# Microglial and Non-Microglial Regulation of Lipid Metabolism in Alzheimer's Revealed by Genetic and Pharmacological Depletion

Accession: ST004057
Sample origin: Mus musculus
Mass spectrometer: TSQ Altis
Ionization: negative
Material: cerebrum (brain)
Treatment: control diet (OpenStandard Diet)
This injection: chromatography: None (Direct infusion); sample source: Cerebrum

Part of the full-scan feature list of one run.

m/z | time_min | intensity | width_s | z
953.5 | 0.35 | 7.3e4 | 7 | -
971.6 | 0.35 | 5.7e4 | 9 | -
568.4 | 0.35 | 5.6e4 | 2 | -
643.0 | 0.35 | 5.0e4 | 4 | -
562.1 | 0.35 | 5.0e4 | 6 | -
926.7 | 0.36 | 9.2e4 | 11 | -
657.8 | 0.36 | 9.1e4 | 5 | -
637.9 | 0.36 | 7.1e4 | 6 | -
960.1 | 0.36 | 5.9e4 | 6 | -
871.9 | 0.36 | 5.7e4 | 4 | -
783.1 | 0.37 | 1.3e5 | 7 | -
711.1 | 0.37 | 1.2e5 | 5 | -
918.9 | 0.37 | 1.0e5 | 5 | -
664.4 | 0.37 | 9.6e4 | 4 | -
879.4 | 0.37 | 9.3e4 | 5 | -
975.2 | 0.37 | 5.9e4 | 4 | -
992.3 | 0.37 | 5.7e4 | 5 | -
590.4 | 0.37 | 5.6e4 | 9 | -
943.9 | 0.37 | 5.3e4 | 4 | -
562.9 | 0.37 | 5.3e4 | 6 | -
942.3 | 0.37 | 4.5e4 | 4 | -
508.5 | 0.37 | 4.1e4 | 5 | -
721.4 | 0.38 | 1.2e5 | 17 | -
755.6 | 0.38 | 1.2e5 | 14 | -
827.4 | 0.38 | 1.1e5 | 2 | -
652.5 | 0.38 | 9.4e4 | 3 | -
952.1 | 0.38 | 8.5e4 | 6 | -
898.5 | 0.38 | 7.8e4 | 13 | -
669.4 | 0.38 | 6.6e4 | 6 | -
633.1 | 0.38 | 6.3e4 | 3 | -
526.9 | 0.38 | 5.6e4 | 6 | -
690.2 | 0.38 | 5.3e4 | 7 | -
594.2 | 0.38 | 4.8e4 | 3 | -
717.9 | 0.38 | 1.6e5 | 4 | -
759.8 | 0.38 | 1.2e5 | 5 | -
739.9 | 0.38 | 9.9e4 | 5 | -
566.8 | 0.38 | 8.8e4 | 5 | -
994.3 | 0.38 | 7.5e4 | 2 | -
579.0 | 0.38 | 6.9e4 | 11 | -
630.3 | 0.38 | 6.5e4 | 4 | -
623.1 | 0.38 | 6.5e4 | 5 | -
621.9 | 0.38 | 5.8e4 | 5 | -
625.0 | 0.38 | 5.0e4 | 9 | -
543.2 | 0.38 | 3.9e4 | 5 | -
741.4 | 0.39 | 1.3e5 | 5 | -
648.6 | 0.39 | 1.0e5 | 9 | -
932.2 | 0.39 | 8.8e4 | 5 | -
803.7 | 0.39 | 8.0e4 | 9 | -
631.4 | 0.39 | 7.4e4 | 4 | -
570.1 | 0.39 | 6.6e4 | 9 | -
624.5 | 0.39 | 6.6e4 | 6 | -
593.0 | 0.39 | 5.4e4 | 5 | -
998.1 | 0.39 | 4.6e4 | 4 | -
636.2 | 0.39 | 3.7e4 | 2 | -
958.9 | 0.39 | 3.6e4 | 6 | -
949.9 | 0.39 | 3.4e4 | 6 | -
784.2 | 0.40 | 1.1e5 | 4 | -
699.0 | 0.40 | 8.3e4 | 4 | -
974.4 | 0.40 | 7.5e4 | 5 | -
874.8 | 0.40 | 6.8e4 | 5 | -
982.4 | 0.40 | 6.3e4 | 7 | -
589.5 | 0.40 | 6.2e4 | 3 | -
558.9 | 0.40 | 5.8e4 | 6 | -
549.1 | 0.40 | 4.7e4 | 5 | -
761.8 | 0.41 | 1.4e5 | 5 | -
936.0 | 0.41 | 7.6e4 | 8 | -
550.6 | 0.41 | 7.3e4 | 5 | -
546.7 | 0.41 | 6.4e4 | 5 | -
511.8 | 0.41 | 5.5e4 | 4 | -
533.2 | 0.41 | 5.2e4 | 8 | -
670.1 | 0.41 | 4.8e4 | 4 | -
877.7 | 0.42 | 9.5e4 | 16 | -
919.9 | 0.42 | 9.2e4 | 5 | -
556.0 | 0.42 | 8.0e4 | 8 | -
961.0 | 0.42 | 7.8e4 | 6 | -
608.1 | 0.42 | 6.7e4 | 6 | -
918.1 | 0.42 | 6.3e4 | 4 | -
516.5 | 0.42 | 5.5e4 | 5 | -
576.6 | 0.42 | 5.1e4 | 5 | -
526.1 | 0.42 | 5.0e4 | 4 | -
507.5 | 0.43 | 8.2e4 | 5 | -
975.3 | 0.43 | 8.1e4 | 2 | -
594.6 | 0.43 | 7.8e4 | 3 | -
500.6 | 0.43 | 7.5e4 | 4 | -
996.6 | 0.43 | 5.1e4 | 3 | -
636.6 | 0.43 | 9.8e4 | 3 | -
956.6 | 0.43 | 8.2e4 | 3 | -
911.9 | 0.43 | 6.3e4 | 3 | -
589.2 | 0.43 | 6.3e4 | 8 | -
973.6 | 0.43 | 5.7e4 | 8 | -
959.7 | 0.43 | 4.6e4 | 4 | -
575.2 | 0.43 | 4.6e4 | 4 | -
541.5 | 0.44 | 8.9e4 | 2 | -
991.0 | 0.44 | 6.2e4 | 3 | 1
584.0 | 0.44 | 5.8e4 | 5 | -
930.8 | 0.44 | 4.9e4 | 7 | -
511.4 | 0.44 | 4.0e4 | 4 | -
568.0 | 0.44 | 3.8e4 | 4 | -
547.3 | 0.45 | 8.0e4 | 4 | -
671.8 | 0.46 | 6.7e4 | 6 | -
960.4 | 0.46 | 4.6e4 | 3 | -
826.3 | 0.48 | 9.0e4 | 6 | -
517.8 | 0.48 | 5.5e4 | 4 | -
